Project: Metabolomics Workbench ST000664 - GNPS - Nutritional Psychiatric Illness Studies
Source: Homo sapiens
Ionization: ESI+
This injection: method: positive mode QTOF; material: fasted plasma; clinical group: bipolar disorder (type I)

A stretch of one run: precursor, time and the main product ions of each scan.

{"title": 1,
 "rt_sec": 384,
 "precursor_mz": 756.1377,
 "mz": [184.073, 185.076],
 "relInt": [100, 6]}

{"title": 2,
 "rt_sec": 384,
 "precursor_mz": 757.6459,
 "mz": [125.005, 184.073, 185.076, 575.520, 739.614, 755.127, 757.651],
 "relInt": [3, 100, 10, 3, 3, 4, 8]}

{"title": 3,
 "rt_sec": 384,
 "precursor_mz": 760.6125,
 "mz": [86.098, 125.000, 184.073, 185.077, 186.078, 497.343, 758.136],
 "relInt": [3, 7, 100, 56, 31, 2, 12]}

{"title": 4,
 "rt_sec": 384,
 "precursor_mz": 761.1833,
 "mz": [125.000, 184.074, 185.076, 186.078],
 "relInt": [4, 100, 34, 18]}

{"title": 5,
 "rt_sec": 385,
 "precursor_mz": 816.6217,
 "mz": [184.074, 758.566, 816.619],
 "relInt": [15, 100, 14]}

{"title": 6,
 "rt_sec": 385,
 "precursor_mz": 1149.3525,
 "mz": [184.073, 758.567, 759.571, 780.549, 781.555, 782.567, 783.574, 1149.341],
 "relInt": [8, 100, 12, 9, 9, 52, 3, 6]}

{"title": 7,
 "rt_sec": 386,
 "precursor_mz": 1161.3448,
 "mz": [184.073, 721.472, 722.476, 758.568, 759.570, 760.571, 780.549, 781.555, 782.568, 783.573, 784.591, 804.549, 805.551, 806.563, 1161.347],
 "relInt": [13, 2, 2, 96, 21, 6, 30, 26, 100, 16, 2, 18, 11, 16, 26]}

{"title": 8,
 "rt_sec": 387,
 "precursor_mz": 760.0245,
 "mz": [86.098, 125.000, 184.073, 185.076, 186.077, 757.129],
 "relInt": [3, 7, 100, 32, 3, 5]}

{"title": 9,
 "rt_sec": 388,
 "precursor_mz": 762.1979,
 "mz": [86.098, 125.000, 184.073, 185.077, 186.077, 187.081, 758.565, 759.566],
 "relInt": [2, 4, 100, 39, 35, 6, 4, 3]}

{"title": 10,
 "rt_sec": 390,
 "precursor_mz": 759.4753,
 "mz": [86.099, 125.002, 184.075, 184.964, 185.077, 496.340, 497.342, 576.506, 757.136],
 "relInt": [4, 8, 100, 3, 40, 3, 4, 2, 16]}

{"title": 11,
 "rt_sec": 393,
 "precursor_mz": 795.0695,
 "mz": [125.000, 146.982, 184.074, 185.076, 186.077, 502.333, 522.356, 579.537, 597.486, 598.490, 601.517, 621.510, 622.495, 623.512, 647.499, 721.480, 722.477, 745.461, 746.488, 747.489, 748.491, 758.566, 759.573, 772.487, 780.547, 781.554, 782.568, 783.565, 784.586, 785.588, 786.591, 787.598, 788.599, 790.559, 790.590, 795.064],
 "relInt": [3, 3, 85, 9, 3, 6, 5, 12, 5, 3, 3, 3, 4, 4, 5, 6, 6, 3, 9, 6, 3, 43, 33, 3, 37, 39, 36, 25, 100, 84, 72, 42, 9, 5, 4, 28]}

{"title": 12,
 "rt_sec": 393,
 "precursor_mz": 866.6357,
 "mz": [184.074, 808.585, 866.638],
 "relInt": [11, 100, 17]}

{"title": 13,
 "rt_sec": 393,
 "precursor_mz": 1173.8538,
 "mz": [184.073, 623.529, 721.461, 721.500, 722.473, 746.566, 747.554, 747.581, 758.567, 759.573, 760.593, 770.583, 771.563, 772.575, 780.550, 781.558, 782.568, 783.581, 784.584, 785.585, 786.625, 796.573, 796.598, 797.587, 804.549, 805.548, 806.565, 807.568, 807.595, 808.586, 809.576, 809.617, 830.554, 831.567, 979.609, 1173.848],
 "relInt": [23, 3, 3, 4, 3, 21, 4, 5, 85, 40, 3, 3, 4, 2, 82, 47, 40, 20, 70, 32, 3, 9, 3, 9, 38, 21, 59, 13, 5, 36, 6, 3, 19, 5, 9, 100]}

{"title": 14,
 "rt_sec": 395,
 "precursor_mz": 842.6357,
 "mz": [184.074, 784.581, 842.633],
 "relInt": [12, 100, 14]}

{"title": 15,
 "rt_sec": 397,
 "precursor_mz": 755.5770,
 "mz": [125.004, 184.073, 185.076, 327.292, 328.290, 572.533, 614.521, 695.524, 696.515, 696.550, 725.529, 731.608, 746.583, 753.135, 755.583],
 "relInt": [1, 16, 2, 1, 1, 3, 13, 2, 6, 1, 1, 2, 1, 2, 100]}

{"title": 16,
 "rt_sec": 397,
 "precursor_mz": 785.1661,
 "mz": [86.098, 125.000, 184.073, 185.076, 782.058, 783.063],
 "relInt": [3, 7, 100, 14, 4, 4]}

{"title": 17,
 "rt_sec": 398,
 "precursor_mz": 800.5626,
 "mz": [184.073, 185.078, 186.076, 545.351, 601.512, 659.532, 742.531, 742.561, 742.612, 747.497, 758.547, 758.580, 772.582, 772.621, 773.594, 774.593, 782.564, 782.591, 782.648, 784.588, 785.585, 785.627, 786.581, 786.617, 787.573, 787.599, 787.661, 792.564, 794.544, 794.569, 794.612, 796.575, 796.594, 797.584, 798.583, 798.610],
 "relInt": [100, 22, 19, 3, 12, 6, 4, 18, 9, 2, 4, 23, 16, 2, 16, 20, 17, 4, 4, 52, 52, 6, 27, 14, 2, 3, 2, 2, 3, 14, 4, 28, 7, 47, 21, 12]}

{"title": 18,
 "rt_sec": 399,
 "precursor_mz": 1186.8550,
 "mz": [184.074, 731.606, 746.568, 747.499, 747.583, 758.564, 759.568, 766.591, 767.574, 768.583, 769.587, 772.583, 773.573, 780.549, 781.528, 781.563, 782.565, 783.567, 784.582, 785.587, 786.587, 787.596, 796.578, 796.607, 797.588, 798.597, 804.541, 805.554, 806.566, 807.565, 807.601, 808.584, 809.583, 830.557, 831.567, 1186.849],
 "relInt": [12, 3, 4, 3, 4, 46, 19, 4, 6, 6, 4, 17, 8, 13, 6, 3, 20, 12, 100, 40, 10, 4, 20, 7, 15, 4, 3, 4, 61, 13, 3, 34, 14, 17, 8, 70]}

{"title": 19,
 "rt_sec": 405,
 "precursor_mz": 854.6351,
 "mz": [184.073, 796.582, 854.630],
 "relInt": [12, 100, 20]}

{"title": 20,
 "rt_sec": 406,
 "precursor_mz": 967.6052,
 "mz": [184.073, 772.582, 773.587, 967.612],
 "relInt": [9, 16, 100, 31]}

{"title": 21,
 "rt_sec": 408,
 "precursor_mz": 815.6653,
 "mz": [184.073, 632.506, 756.500, 757.618, 815.670],
 "relInt": [33, 3, 17, 100, 34]}

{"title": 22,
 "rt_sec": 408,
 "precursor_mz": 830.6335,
 "mz": [184.073, 647.499, 771.487, 772.582, 830.634],
 "relInt": [15, 3, 4, 100, 20]}

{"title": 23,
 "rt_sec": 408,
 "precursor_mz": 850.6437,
 "mz": [184.073, 792.588, 850.638],
 "relInt": [11, 100, 18]}

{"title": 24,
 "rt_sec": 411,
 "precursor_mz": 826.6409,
 "mz": [184.073, 768.587, 826.636],
 "relInt": [13, 100, 19]}

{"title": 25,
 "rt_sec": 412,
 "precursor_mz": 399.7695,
 "mz": [86.098, 125.004, 163.010, 184.083, 283.285, 295.196, 313.198, 321.210, 339.220, 399.771],
 "relInt": [6, 3, 2, 4, 2, 20, 3, 100, 17, 16]}

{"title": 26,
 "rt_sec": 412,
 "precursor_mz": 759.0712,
 "mz": [125.001, 184.074, 185.076],
 "relInt": [3, 100, 8]}

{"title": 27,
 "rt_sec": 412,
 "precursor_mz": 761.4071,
 "mz": [86.098, 125.000, 184.073, 185.076, 496.339, 497.343, 759.142],
 "relInt": [4, 7, 100, 37, 2, 3, 12]}

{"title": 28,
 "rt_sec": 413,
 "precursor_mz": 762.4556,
 "mz": [125.000, 184.074, 185.077, 186.078, 760.139],
 "relInt": [4, 100, 44, 19, 7]}

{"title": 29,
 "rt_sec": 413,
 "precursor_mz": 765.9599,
 "mz": [86.099, 125.001, 184.073, 185.077, 186.079, 187.081, 526.343, 577.517, 579.540, 580.542, 583.499, 624.507, 625.519, 706.478, 706.499, 707.513, 760.595, 761.591, 762.591],
 "relInt": [2, 3, 100, 15, 12, 8, 2, 4, 2, 19, 3, 2, 13, 4, 3, 2, 5, 6, 5]}

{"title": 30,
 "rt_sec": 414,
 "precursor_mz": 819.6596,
 "mz": [184.074, 185.077, 760.582, 761.587],
 "relInt": [17, 2, 10, 100]}

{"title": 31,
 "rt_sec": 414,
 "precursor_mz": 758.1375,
 "mz": [125.000, 184.074, 185.077],
 "relInt": [2, 100, 3]}

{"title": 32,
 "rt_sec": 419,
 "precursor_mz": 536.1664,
 "mz": [73.049, 147.066, 149.044, 207.033, 221.085, 223.064, 265.021, 281.052, 299.062, 326.965, 341.018, 415.038, 503.108, 519.140, 536.167],
 "relInt": [2, 11, 4, 3, 8, 4, 6, 94, 12, 16, 12, 27, 36, 31, 100]}

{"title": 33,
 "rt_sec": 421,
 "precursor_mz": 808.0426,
 "mz": [184.074, 185.075, 625.516, 749.506, 786.596, 787.599, 788.604],
 "relInt": [57, 9, 6, 7, 71, 100, 39]}

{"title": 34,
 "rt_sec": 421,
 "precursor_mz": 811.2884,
 "mz": [86.098, 125.000, 184.073, 185.076, 808.993],
 "relInt": [2, 5, 100, 19, 7]}

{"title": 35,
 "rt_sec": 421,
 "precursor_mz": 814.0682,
 "mz": [86.098, 125.000, 184.073, 185.077, 186.078, 187.083, 786.596, 811.005, 811.594],
 "relInt": [3, 5, 100, 35, 20, 3, 4, 3, 4]}

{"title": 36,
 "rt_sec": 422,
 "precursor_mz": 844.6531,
 "mz": [184.074, 786.598, 844.649],
 "relInt": [13, 100, 16]}

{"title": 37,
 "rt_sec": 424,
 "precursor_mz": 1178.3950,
 "mz": [184.073, 758.574, 759.577, 760.580, 761.583, 782.564, 783.569, 784.583, 786.596, 787.599, 788.605, 808.580, 809.585, 810.597, 811.596],
 "relInt": [14, 3, 2, 52, 8, 9, 8, 13, 100, 27, 6, 12, 12, 61, 5]}

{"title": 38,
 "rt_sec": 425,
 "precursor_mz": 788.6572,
 "mz": [86.098, 125.000, 184.073, 185.076, 186.078, 525.373, 786.073],
 "relInt": [2, 6, 100, 54, 27, 2, 13]}

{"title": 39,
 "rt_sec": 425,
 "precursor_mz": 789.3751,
 "mz": [125.000, 184.073, 185.076, 186.078, 187.080, 774.602, 786.595, 787.072],
 "relInt": [3, 100, 39, 26, 3, 3, 3, 4]}

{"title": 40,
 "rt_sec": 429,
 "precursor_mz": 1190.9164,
 "mz": [184.073, 534.525, 749.508, 760.586, 774.598, 775.599, 784.584, 786.598, 787.601, 788.604, 808.581, 809.582, 810.595, 811.594],
 "relInt": [9, 3, 5, 2, 10, 3, 2, 100, 39, 3, 67, 37, 22, 3]}
